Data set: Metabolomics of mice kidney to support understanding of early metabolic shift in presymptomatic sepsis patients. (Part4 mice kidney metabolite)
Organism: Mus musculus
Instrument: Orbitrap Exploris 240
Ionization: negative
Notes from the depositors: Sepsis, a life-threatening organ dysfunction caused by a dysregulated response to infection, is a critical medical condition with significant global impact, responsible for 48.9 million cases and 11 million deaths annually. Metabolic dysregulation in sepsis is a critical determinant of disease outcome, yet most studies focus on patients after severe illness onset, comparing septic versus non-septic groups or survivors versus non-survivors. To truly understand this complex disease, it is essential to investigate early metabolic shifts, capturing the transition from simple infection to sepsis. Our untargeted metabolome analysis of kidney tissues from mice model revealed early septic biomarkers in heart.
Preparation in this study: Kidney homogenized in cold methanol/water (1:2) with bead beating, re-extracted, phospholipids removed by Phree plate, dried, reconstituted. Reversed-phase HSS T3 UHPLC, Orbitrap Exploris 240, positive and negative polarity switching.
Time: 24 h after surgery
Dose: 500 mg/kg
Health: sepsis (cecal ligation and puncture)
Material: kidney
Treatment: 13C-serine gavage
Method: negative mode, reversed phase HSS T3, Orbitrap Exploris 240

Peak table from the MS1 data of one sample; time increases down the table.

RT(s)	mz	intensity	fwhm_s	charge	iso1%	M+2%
304	649.147	1.1e5	3	-	-	-
304	588.066	9.0e4	3	-	-	-
305	332.146	2.6e5	3	-	-	-
305	459.997	2.4e5	3	-	-	-
305	345.178	1.4e5	5	-	-	-
305	636.395	1.0e5	3	-	-	-
305	484.937	8.9e4	3	-	-	-
305	89.024	5.3e5	3	-	-	-
305	391.938	1.6e5	5	1	20	63
305	315.167	1.6e5	3	-	-	-
305	343.210	1.1e5	2	-	-	-
305	851.511	1.1e5	2	-	-	-
305	401.967	1.0e5	5	1	29	32
306	272.162	6.1e5	3	1	13	-
306	464.227	3.1e5	3	-	-	-
306	386.155	2.1e5	3	-	-	-
306	386.139	1.7e5	3	-	-	-
306	288.120	9.0e4	4	-	-	-
307	267.099	3.7e5	3	-	-	-
307	357.251	2.3e5	3	-	-	-
307	415.231	1.9e5	5	1	21	-
307	372.225	1.5e5	3	-	-	-
307	301.152	8.8e4	3	-	-	-
307	282.084	4.0e5	3	-	-	-
307	372.189	2.4e5	3	-	-	-
307	426.273	1.5e5	3	1	25	-
307	313.971	1.0e5	3	-	-	-
308	432.124	6.6e5	3	1	15	-
308	330.167	6.1e5	3	-	-	-
308	288.157	4.8e5	3	1	13	-
308	354.107	4.6e5	3	1	13	30
308	478.129	3.1e5	2	-	-	-
308	318.131	3.0e5	3	1	18	-
308	329.183	2.7e5	3	1	13	-
308	332.031	2.5e5	3	-	-	-
308	322.003	2.0e5	3	-	-	-
308	381.127	1.9e5	3	1	24	-
308	311.974	1.5e5	3	-	-	-
308	402.150	1.2e5	3	-	-	-
309	403.256	6.5e5	3	-	-	-
309	327.987	4.6e5	3	-	-	-
309	520.263	3.3e5	3	-	-	-
309	301.050	2.9e5	3	-	-	-
309	300.042	2.8e5	3	-	-	-
309	291.021	2.7e5	3	-	-	-
309	326.998	2.7e5	3	-	-	-
309	456.168	2.3e5	3	-	-	-
309	428.215	2.0e5	3	-	-	-
309	317.094	1.7e5	3	-	-	-
309	328.995	1.7e5	3	-	-	-
309	290.013	1.6e5	3	-	-	-
309	488.158	1.6e5	3	-	-	-
309	344.052	1.4e5	3	-	-	-
309	202.122	1.0e5	3	-	-	-
309	88.040	9.7e4	3	-	-	-
309	414.034	9.6e4	3	-	-	-
309	342.052	9.4e4	3	-	-	-
309	269.112	9.3e4	3	-	-	-
309	483.221	2.6e5	3	-	-	-
309	237.088	2.5e5	3	-	-	-
309	304.152	1.6e5	3	-	-	-
309	614.327	1.2e5	3	1	30	-
309	393.178	1.1e5	3	-	-	-
309	332.147	9.3e4	4	-	-	-
310	294.110	2.7e5	3	-	-	-
310	359.193	1.5e5	3	-	-	-
311	531.279	7.1e5	3	1	25	-
311	316.151	2.2e5	3	-	-	-
311	473.273	1.5e5	3	1	21	-
311	360.141	1.2e5	3	-	-	-
311	504.748	1.1e5	3	2	37	-
311	274.141	4.6e5	3	1	11	-
311	310.118	4.6e5	3	-	-	-
311	388.134	2.9e5	3	-	-	-
311	272.125	2.2e5	3	-	-	-
311	385.972	1.7e5	3	-	-	-
311	312.115	1.5e5	3	-	-	-
311	386.118	1.2e5	3	-	-	-
311	345.214	1.1e5	3	-	-	-
311	212.104	1.1e5	3	-	-	-
312	89.024	5.3e5	7	-	-	-
312	485.284	4.7e5	3	1	22	27
312	458.262	4.0e5	3	1	21	-
312	396.001	2.2e5	3	1	30	-
312	343.199	2.2e5	3	-	-	-
312	389.204	2.0e5	3	-	-	-
312	182.046	1.9e5	3	-	-	-
312	365.071	1.4e5	3	-	-	-
312	375.944	1.3e5	3	-	-	-
313	288.157	5.6e5	3	1	15	-
313	373.173	2.6e5	3	1	17	-
313	571.321	2.6e5	3	-	-	-
313	155.874	1.4e5	26	-	-	-
313	385.257	1.4e5	3	-	-	-
313	346.162	1.2e5	3	-	-	-
313	160.842	3.7e5	26	1	4	102
313	357.226	1.1e5	3	-	-	-
313	320.129	1.0e5	3	-	-	-
313	256.955	9.4e4	26	-	-	-
314	553.238	5.1e5	3	1	22	-
